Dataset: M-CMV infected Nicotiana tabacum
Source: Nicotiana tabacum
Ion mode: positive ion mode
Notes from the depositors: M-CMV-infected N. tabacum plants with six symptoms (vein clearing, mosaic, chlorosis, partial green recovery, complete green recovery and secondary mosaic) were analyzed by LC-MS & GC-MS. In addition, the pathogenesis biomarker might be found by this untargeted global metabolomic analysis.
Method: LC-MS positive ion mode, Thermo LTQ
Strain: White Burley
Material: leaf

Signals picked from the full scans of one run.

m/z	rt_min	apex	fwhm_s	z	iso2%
273.2	3.70	1.5e4	4	-	-
230.1	3.70	1.5e4	5	-	-
236.1	3.71	4.9e4	3	-	-
162.0	3.71	3.6e4	4	-	-
821.2	3.71	2.5e4	2	1	-
145.1	3.71	2.3e4	7	-	-
241.2	3.71	2.3e4	2	-	-
787.4	3.71	2.3e4	1	-	-
272.1	3.71	2.0e4	9	-	-
511.5	3.71	1.7e4	3	1	-
276.2	3.71	1.3e4	4	-	-
309.3	3.71	1.3e4	9	-	-
405.2	3.72	2.2e4	2	-	-
659.3	3.72	1.8e4	2	-	-
268.1	3.72	1.4e4	5	-	-
468.4	3.73	2.7e4	2	-	-
469.5	3.73	2.3e4	2	-	-
146.1	3.73	1.6e4	7	-	-
340.2	3.73	1.4e4	2	-	-
536.4	3.73	1.4e4	4	1	-
535.5	3.73	1.5e4	6	-	-
758.5	3.74	2.4e4	4	-	-
386.3	3.74	2.1e4	6	-	-
383.4	3.74	1.6e4	4	-	-
435.1	3.74	1.5e4	3	-	-
459.6	3.74	1.5e4	4	-	-
762.4	3.75	5.6e4	3	-	-
455.3	3.75	2.8e4	2	1	-
469.8	3.75	2.7e4	2	-	-
360.2	3.75	2.2e4	3	-	-
461.3	3.75	2.0e4	4	-	-
740.7	3.75	1.8e4	3	-	-
546.2	3.75	1.8e4	3	1	-
402.3	3.75	1.6e4	3	-	-
760.1	3.75	1.4e4	3	-	-
370.4	3.76	5.8e4	3	-	-
473.2	3.76	2.2e4	2	-	-
285.2	3.76	5.2e4	2	-	-
821.3	3.76	5.2e4	2	1	-
472.2	3.76	3.1e4	2	-	-
401.3	3.76	2.8e4	2	-	-
270.2	3.76	2.7e4	3	-	-
176.1	3.76	2.1e4	7	-	-
115.1	3.76	2.0e4	28	-	-
536.1	3.76	1.8e4	7	-	-
275.2	3.76	1.6e4	3	-	-
471.6	3.76	1.4e4	3	-	-
399.3	3.76	1.3e4	2	-	-
401.5	3.77	2.7e4	3	-	-
556.2	3.77	2.0e4	2	-	-
350.4	3.77	1.9e4	3	-	-
286.2	3.77	1.8e4	8	-	-
861.6	3.78	2.4e4	4	-	-
838.5	3.78	1.8e4	2	-	-
521.5	3.78	6.2e4	2	-	-
520.4	3.78	2.6e4	5	-	-
331.3	3.78	2.1e4	3	1	-
346.3	3.78	1.4e4	3	-	-
362.3	3.79	2.0e4	2	-	-
226.2	3.79	1.9e4	4	-	-
363.3	3.79	1.4e4	2	-	-
278.4	3.80	3.1e4	4	-	-
225.1	3.81	4.3e4	3	-	-
494.5	3.81	2.1e4	3	-	-
823.2	3.81	2.0e4	3	-	-
321.2	3.81	7.3e4	2	1	13
492.4	3.81	5.0e4	2	-	-
190.1	3.81	4.1e4	2	-	-
493.4	3.81	3.4e4	3	-	-
404.3	3.81	1.8e4	2	-	-
437.4	3.81	1.7e4	2	1	-
504.0	3.82	7.3e4	5	1	-
521.0	3.82	3.6e4	2	1	-
173.1	3.82	2.7e4	3	-	-
423.5	3.82	2.4e4	2	1	-
262.1	3.82	1.9e4	2	-	-
533.3	3.82	1.5e4	6	-	-
297.0	3.82	1.4e4	4	-	-
320.5	3.82	1.3e4	3	-	-
299.1	3.83	6.8e4	2	-	-
172.1	3.83	6.4e4	2	-	-
166.3	3.83	6.1e4	2	-	-
168.0	3.83	5.7e4	3	-	-
300.1	3.83	4.1e4	2	-	-
777.2	3.83	2.9e4	3	1	29
283.3	3.83	2.8e4	3	-	-
526.3	3.83	2.3e4	7	1	-
298.1	3.83	2.1e4	2	-	-
408.2	3.83	1.5e4	3	-	-
312.2	3.83	1.8e4	6	-	-
503.4	3.83	1.6e4	5	-	-
149.2	3.84	6.0e4	2	-	-
185.1	3.84	4.8e4	27	-	-
411.4	3.84	2.5e4	4	1	-
303.5	3.84	2.5e4	6	-	-
251.1	3.84	1.7e4	2	-	-
372.2	3.84	1.6e4	5	-	-
687.0	3.85	3.2e4	2	1	-
709.4	3.85	1.7e4	2	1	-
80.2	3.85	1.4e4	16	-	-
705.0	3.85	1.3e4	2	-	-
377.1	3.86	6.9e4	2	-	-
383.4	3.86	3.3e4	2	-	-
258.1	3.86	3.2e4	3	-	-
345.2	3.86	2.7e4	2	-	-
361.3	3.86	2.4e4	2	-	-
539.4	3.86	2.4e4	4	-	-
382.4	3.86	2.4e4	2	-	-
359.4	3.86	1.8e4	4	-	-
346.3	3.86	1.8e4	2	-	-
360.4	3.86	1.7e4	3	-	-
981.5	3.86	1.4e4	4	1	-
319.1	3.86	6.8e4	2	-	-
259.2	3.86	3.7e4	2	-	-
376.2	3.86	3.3e4	2	-	-
286.4	3.86	2.1e4	2	-	-
381.3	3.86	1.5e4	2	-	-
384.4	3.86	1.5e4	2	-	-
371.0	3.87	4.6e4	2	-	-
188.1	3.87	2.7e4	6	-	-
387.3	3.87	2.3e4	3	-	-
237.2	3.87	1.3e4	10	-	-
315.3	3.88	1.5e4	4	-	-
803.9	3.88	1.4e4	4	-	-
467.7	3.89	5.1e4	1	-	-
451.1	3.89	4.7e4	2	-	-
843.5	3.89	4.1e4	2	1	-
218.0	3.89	3.9e4	4	-	-
837.3	3.89	2.3e4	3	-	-
397.3	3.89	2.0e4	2	-	-
825.2	3.89	1.3e4	4	-	-
838.1	3.89	5.1e4	3	-	-
336.3	3.89	2.7e4	3	-	-
313.2	3.89	2.3e4	3	-	-
559.2	3.89	1.4e4	3	1	-
823.2	3.90	7.1e4	3	-	-
935.0	3.90	5.9e4	2	-	-
850.9	3.90	4.6e4	2	-	-
501.3	3.90	3.3e4	2	1	-
471.6	3.90	3.1e4	3	-	-
510.2	3.90	2.8e4	2	-	-
845.4	3.90	2.1e4	3	-	-
846.2	3.90	2.0e4	2	-	-
495.4	3.90	2.0e4	3	-	-
155.1	3.90	1.8e4	43	-	-
620.0	3.91	5.7e4	2	1	-
86.3	3.91	3.1e4	4	-	-
388.5	3.91	1.8e4	4	-	-
250.1	3.91	1.5e4	3	-	-
389.4	3.92	4.4e4	2	-	-
193.3	3.92	3.6e4	2	-	-
232.0	3.92	3.2e4	2	-	-
415.4	3.92	3.0e4	3	-	-
390.4	3.92	2.9e4	3	-	-
170.1	3.92	2.1e4	47	-	-
468.3	3.92	1.7e4	2	-	-
410.0	3.92	1.7e4	2	-	-
227.4	3.93	7.3e4	3	-	-
519.1	3.93	3.1e4	3	-	-
510.6	3.93	1.6e4	2	-	-
414.3	3.93	3.0e4	3	-	-
541.4	3.93	1.3e4	4	-	-
319.1	3.94	4.7e4	2	-	-
363.2	3.94	1.9e4	2	-	-
419.4	3.94	1.7e4	4	-	-
341.3	3.94	1.5e4	3	-	-
969.2	3.94	1.5e4	4	-	-
362.2	3.95	3.5e4	2	-	-
476.5	3.95	2.9e4	2	-	-
477.5	3.95	2.5e4	2	-	-
413.5	3.95	2.1e4	2	-	-
478.5	3.95	1.6e4	2	-	-
879.5	3.95	1.4e4	4	1	-
333.2	3.95	3.3e4	2	-	-
352.2	3.95	2.0e4	2	-	-
367.3	3.95	1.7e4	3	-	-
340.3	3.95	1.5e4	4	-	-
355.3	3.96	3.8e4	2	-	-
356.3	3.96	3.0e4	2	-	-
351.2	3.96	2.5e4	3	-	-
306.1	3.96	2.4e4	2	1	-
399.3	3.96	2.1e4	3	1	-
316.2	3.96	2.0e4	4	-	-
308.3	3.96	2.0e4	2	-	-
533.9	3.96	1.9e4	1	-	-
334.2	3.96	1.7e4	2	-	-
350.3	3.96	1.6e4	4	-	-
398.3	3.96	1.5e4	3	-	-
357.3	3.96	1.5e4	3	-	-
255.2	3.96	1.5e4	2	-	-
543.4	3.96	1.3e4	7	-	-
238.1	3.97	3.2e4	2	-	-
489.1	3.97	1.6e4	4	-	-
399.0	3.97	1.4e4	3	-	-
524.3	3.97	1.3e4	3	-	-
305.2	3.97	3.5e4	3	-	-
845.7	3.97	2.4e4	2	-	-
219.2	3.97	2.4e4	5	-	-
489.5	3.97	2.4e4	4	-	-
504.4	3.97	1.3e4	7	-	-
218.1	3.98	4.2e4	3	-	-
213.0	3.98	2.8e4	6	-	-
303.4	3.99	6.4e4	2	-	-
624.5	3.99	3.9e4	2	-	-
86.4	3.99	3.2e4	3	-	-
286.5	3.99	2.5e4	5	-	-
497.0	3.99	1.8e4	3	-	-
407.4	3.99	1.5e4	7	-	-
503.6	3.99	1.4e4	3	-	-
388.1	3.99	1.3e4	5	-	-
604.2	4.00	5.5e4	2	1	27
300.4	4.00	5.4e4	2	-	-
603.1	4.00	4.1e4	2	-	-
474.1	4.00	4.1e4	3	-	-
296.0	4.00	3.2e4	13	-	-
777.4	4.00	2.9e4	3	1	24
602.2	4.00	2.9e4	2	-	-
457.3	4.00	2.5e4	3	-	-
620.2	4.00	1.8e4	4	-	-
401.2	4.00	1.6e4	3	-	-
496.3	4.00	1.5e4	3	-	-
527.5	4.00	1.3e4	5	-	-
318.3	4.00	7.1e4	3	-	-
323.4	4.01	3.1e4	2	-	-
262.1	4.01	2.0e4	2	-	-
317.3	4.01	1.9e4	5	-	-
494.2	4.01	1.4e4	2	-	-
839.6	4.02	6.0e4	3	1	-
173.1	4.02	5.8e4	3	-	-
221.3	4.02	5.3e4	3	-	-
408.1	4.02	3.8e4	2	1	-
823.9	4.02	3.7e4	2	-	-
413.4	4.02	3.5e4	4	-	-
281.4	4.02	2.7e4	3	-	-
226.3	4.02	2.4e4	4	-	-
366.4	4.02	2.1e4	2	-	-
452.2	4.02	1.5e4	4	-	-
381.4	4.02	1.3e4	4	-	-
346.1	4.03	6.6e4	2	-	-
225.1	4.03	6.5e4	2	-	-
308.2	4.03	4.9e4	2	-	-
247.2	4.03	4.6e4	2	1	-
840.3	4.03	3.4e4	5	-	-
246.2	4.03	2.8e4	3	-	-
160.2	4.03	2.4e4	12	-	-
821.4	4.03	2.2e4	5	-	-
313.2	4.03	2.2e4	2	-	-
329.2	4.03	1.4e4	5	-	-
469.4	4.03	1.3e4	4	1	-
490.4	4.03	1.3e4	3	-	-
230.2	4.04	1.9e4	8	-	-
475.0	4.04	1.8e4	5	-	-
129.0	4.04	1.8e4	43	-	-
328.2	4.04	1.5e4	9	-	-
422.2	4.04	1.3e4	4	-	-
147.1	4.05	2.8e4	9	-	-
498.4	4.05	1.5e4	2	-	-
512.1	4.05	1.4e4	6	-	-
503.4	4.05	1.3e4	4	-	-
477.0	4.05	3.6e4	1	-	-
368.3	4.05	2.0e4	3	1	-
621.6	4.05	1.4e4	4	-	-
622.2	4.06	3.4e4	2	1	-
373.3	4.06	2.4e4	2	-	-
441.4	4.06	1.7e4	3	-	-
519.4	4.06	1.7e4	3	-	-
805.4	4.06	1.6e4	5	1	-
876.4	4.06	1.5e4	6	1	-
514.4	4.06	1.5e4	4	-	-
534.2	4.07	3.2e4	4	1	-
548.1	4.07	2.7e4	2	-	-
523.5	4.07	2.3e4	2	-	-
790.7	4.07	1.6e4	12	-	-
308.1	4.08	4.9e4	2	-	-
192.0	4.08	3.3e4	3	-	-
297.2	4.08	1.4e4	5	-	-
539.4	4.08	1.4e4	5	-	-
397.3	4.08	1.9e4	2	-	-
406.2	4.08	1.8e4	4	-	-
175.1	4.08	1.3e4	8	-	-
105.2	4.09	4.4e4	6	-	-
392.2	4.09	3.6e4	3	-	-
88.1	4.09	3.5e4	107	-	-
101.0	4.09	1.6e4	39	-	-
981.5	4.10	5.7e4	2	1	15
790.4	4.10	2.1e4	7	-	-
411.4	4.10	1.6e4	4	-	-
132.1	4.11	1.9e4	32	-	-
486.3	4.11	1.9e4	4	-	-
670.7	4.11	1.4e4	4	-	-
244.1	4.11	6.2e4	2	1	-
536.2	4.11	4.4e4	2	-	-
235.2	4.11	3.4e4	4	-	-
242.2	4.11	3.3e4	2	-	-
485.7	4.11	2.3e4	3	-	-
249.2	4.11	2.2e4	2	-	-
269.2	4.11	2.0e4	3	-	-
524.4	4.11	2.0e4	2	-	-
243.3	4.11	1.6e4	2	-	-
829.7	4.11	1.6e4	3	1	-
449.2	4.11	1.3e4	2	-	-
268.2	4.12	2.8e4	3	-	-
837.0	4.12	2.6e4	6	-	-
457.4	4.12	2.4e4	2	-	-
273.2	4.12	1.7e4	2	-	-
451.5	4.13	1.4e4	2	-	-
298.1	4.13	1.3e4	6	-	-
191.1	4.14	4.3e4	2	-	-
295.4	4.15	4.4e4	7	-	-
124.0	4.15	4.1e4	35	-	-
116.0	4.15	3.3e4	18	-	-
84.0	4.15	3.2e4	60	-	-
363.3	4.15	2.7e4	2	-	-
130.1	4.15	1.7e4	13	-	-
114.1	4.15	1.6e4	18	-	-
251.2	4.15	1.5e4	4	-	-
80.2	4.15	1.4e4	9	-	-
90.1	4.16	3.7e4	86	-	-
492.4	4.16	2.2e4	3	-	-
531.3	4.17	3.6e4	3	-	-
525.5	4.17	2.7e4	3	-	-
821.5	4.17	2.1e4	3	-	-
532.3	4.17	2.0e4	2	1	-
757.5	4.17	1.8e4	2	-	-
691.6	4.17	1.7e4	3	-	-
686.9	4.17	1.5e4	3	-	-
394.3	4.17	1.3e4	5	-	-
522.2	4.17	1.3e4	3	-	-
575.4	4.17	1.3e4	3	-	-
86.4	4.18	4.8e4	9	-	-
216.2	4.18	4.7e4	2	-	-
294.1	4.18	4.1e4	2	-	-
520.2	4.18	4.1e4	2	1	-
389.4	4.18	3.6e4	2	-	-
309.3	4.18	2.6e4	4	-	-
752.3	4.18	2.4e4	3	-	-
390.4	4.18	2.3e4	3	-	-
238.2	4.18	1.9e4	2	-	-
560.3	4.18	1.7e4	4	1	-
299.3	4.18	1.6e4	2	-	-
340.2	4.18	1.6e4	3	-	-
345.3	4.18	1.5e4	4	-	-
434.3	4.18	1.3e4	3	-	-
805.3	4.19	3.9e4	2	1	-
241.2	4.19	3.8e4	2	-	-
296.1	4.19	3.2e4	5	-	-
242.2	4.19	2.4e4	3	-	-
611.4	4.19	2.1e4	2	-	-
331.3	4.19	2.0e4	3	-	-
505.3	4.19	1.5e4	3	-	-
633.8	4.19	1.3e4	2	-	-
634.9	4.19	1.3e4	2	-	-
606.2	4.19	3.5e4	2	-	-
483.3	4.19	3.3e4	2	1	28
194.0	4.19	1.8e4	4	-	-
634.3	4.19	1.8e4	4	-	-
504.0	4.19	1.7e4	3	-	-
923.9	4.19	1.4e4	3	-	-
368.2	4.20	2.6e4	2	-	-
373.4	4.20	1.9e4	2	-	-
363.2	4.20	1.7e4	2	-	-
347.4	4.20	1.6e4	4	-	-
642.5	4.20	1.4e4	3	-	-
591.3	4.21	6.3e4	2	1	-
837.0	4.21	2.8e4	3	-	-
536.2	4.21	2.8e4	3	-	-
538.1	4.21	2.5e4	2	-	-
407.2	4.21	6.6e4	2	-	-
402.1	4.21	6.1e4	2	1	-
226.2	4.21	4.6e4	2	-	-
555.4	4.21	3.2e4	5	-	-
139.1	4.21	1.6e4	33	-	-
218.2	4.22	3.1e4	3	-	-
240.2	4.22	2.3e4	4	-	-
490.3	4.22	1.4e4	9	-	-
250.1	4.23	5.5e4	2	-	-
405.5	4.23	4.8e4	1	-	-
406.4	4.23	2.5e4	6	-	-
356.2	4.23	2.0e4	3	-	-
341.4	4.23	1.9e4	4	-	-
404.4	4.23	1.8e4	2	-	-
194.3	4.23	4.4e4	3	-	-
522.4	4.23	2.8e4	2	-	-
356.8	4.23	2.3e4	2	-	-
523.4	4.23	2.2e4	3	-	-
361.4	4.23	1.7e4	3	-	-
362.2	4.23	1.6e4	7	-	-
273.9	4.24	5.0e4	2	-	-
390.2	4.24	4.2e4	2	-	-
395.4	4.24	2.5e4	2	-	-
389.3	4.24	2.0e4	2	-	-
281.2	4.24	1.7e4	6	-	-
259.2	4.24	1.6e4	3	-	-
749.6	4.24	1.3e4	3	-	-
309.2	4.25	3.7e4	2	-	-
411.3	4.25	2.0e4	2	-	-
276.1	4.25	1.7e4	3	-	-
314.3	4.25	1.4e4	4	-	-
890.3	4.25	1.3e4	3	-	-
238.2	4.26	5.3e4	2	-	-
